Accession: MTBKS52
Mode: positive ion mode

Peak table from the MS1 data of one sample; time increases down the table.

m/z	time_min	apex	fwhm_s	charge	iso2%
186.988	14.56	2.2e1	9	-	-
594.608	14.56	1.2e1	8	-	-
271.096	14.56	1.2e1	2	-	-
483.282	14.56	8.9e0	4	-	-
196.000	14.56	4.1e0	4	-	-
531.379	14.56	4.1e0	5	-	-
592.587	14.57	1.2e1	5	-	-
245.889	14.58	3.1e1	4	-	-
256.265	14.59	3.1e1	3	-	-
494.474	14.59	1.6e1	3	-	-
578.564	14.59	1.3e1	7	-	-
313.918	14.59	1.0e1	5	-	-
153.963	14.59	5.1e0	5	-	-
101.012	14.60	1.1e1	5	-	-
113.967	14.60	1.0e1	5	-	-
112.519	14.60	3.1e1	5	-	-
541.190	14.60	2.2e1	5	-	-
592.576	14.60	1.2e1	4	-	-
486.506	14.60	5.5e0	4	-	-
394.813	14.60	4.1e0	4	-	-
674.675	14.61	9.1e0	4	-	-
458.464	14.61	5.1e0	2	-	-
575.547	14.62	9.1e0	4	-	-
453.784	14.62	6.1e0	4	-	-
182.965	14.63	3.2e1	4	-	-
144.984	14.63	1.7e1	6	-	-
245.885	14.64	2.4e1	4	-	-
112.523	14.64	2.3e1	4	-	-
505.251	14.64	2.3e1	6	-	-
138.979	14.64	1.3e1	5	-	-
608.599	14.64	1.3e1	4	-	-
480.451	14.64	1.3e1	8	-	-
103.961	14.64	9.1e0	3	-	-
178.998	14.64	9.1e0	4	-	-
223.997	14.65	2.7e1	4	-	-
506.476	14.65	1.7e1	3	-	-
715.197	14.65	7.1e0	3	-	-
496.495	14.65	1.4e1	4	-	-
554.558	14.65	1.1e1	4	-	-
553.532	14.65	6.1e0	10	-	-
539.192	14.66	3.0e1	2	-	-
100.959	14.66	7.1e0	7	-	-
522.498	14.67	1.9e1	5	-	-
637.647	14.67	8.1e0	4	-	-
695.628	14.67	5.1e0	5	-	-
141.985	14.68	3.1e1	4	-	-
186.988	14.68	2.7e1	3	-	-
145.964	14.68	2.3e1	3	-	-
142.994	14.68	1.8e1	15	-	-
576.553	14.68	1.6e1	5	-	-
110.021	14.68	1.5e1	22	-	-
114.019	14.68	1.4e1	7	-	-
538.526	14.68	1.3e1	4	-	-
638.656	14.68	1.1e1	8	-	-
485.285	14.68	1.1e1	9	-	-
302.981	14.68	1.0e1	4	-	-
588.542	14.68	8.7e0	6	-	-
612.572	14.68	7.1e0	5	-	-
101.968	14.68	7.1e0	4	-	-
167.989	14.68	7.1e0	7	-	-
102.096	14.69	7.9e0	9	-	-
112.967	14.69	5.1e0	4	-	-
256.915	14.70	1.0e1	5	-	-
648.636	14.70	9.6e0	7	-	-
284.921	14.71	2.6e1	9	-	-
101.074	14.71	2.6e1	9	-	-
618.595	14.71	1.6e1	4	-	-
467.271	14.71	1.4e1	5	-	-
291.617	14.71	9.1e0	8	-	-
114.014	14.71	8.1e0	4	-	-
128.955	14.71	7.1e0	5	-	-
102.131	14.71	1.1e1	12	-	-
506.477	14.72	1.6e1	7	-	-
483.284	14.72	1.0e1	5	-	-
137.972	14.72	6.1e0	4	-	-
508.495	14.73	2.6e1	4	-	-
632.604	14.73	1.3e1	3	-	-
654.334	14.73	8.1e0	5	-	-
549.484	14.73	5.1e0	6	-	-
241.890	14.74	2.0e1	9	-	-
534.513	14.74	1.9e1	3	-	-
589.583	14.74	1.0e1	5	-	-
433.237	14.74	7.1e0	6	-	-
496.487	14.75	1.7e1	4	-	-
101.017	14.75	1.0e1	4	-	-
630.603	14.75	8.8e0	7	-	-
574.532	14.76	1.1e1	4	-	-
624.639	14.76	9.5e0	3	-	-
528.549	14.76	4.9e0	3	-	-
715.194	14.76	1.3e1	5	-	-
314.273	14.76	1.1e1	4	-	-
223.996	14.77	2.8e1	5	-	-
539.196	14.77	2.6e1	6	-	-
541.201	14.78	2.0e1	8	-	-
101.511	14.78	1.2e1	6	-	-
291.893	14.78	7.1e0	8	-	-
100.115	14.78	5.1e0	4	-	-
172.987	14.78	5.1e0	7	-	-
270.102	14.79	1.8e1	5	-	-
623.631	14.79	9.1e0	2	-	-
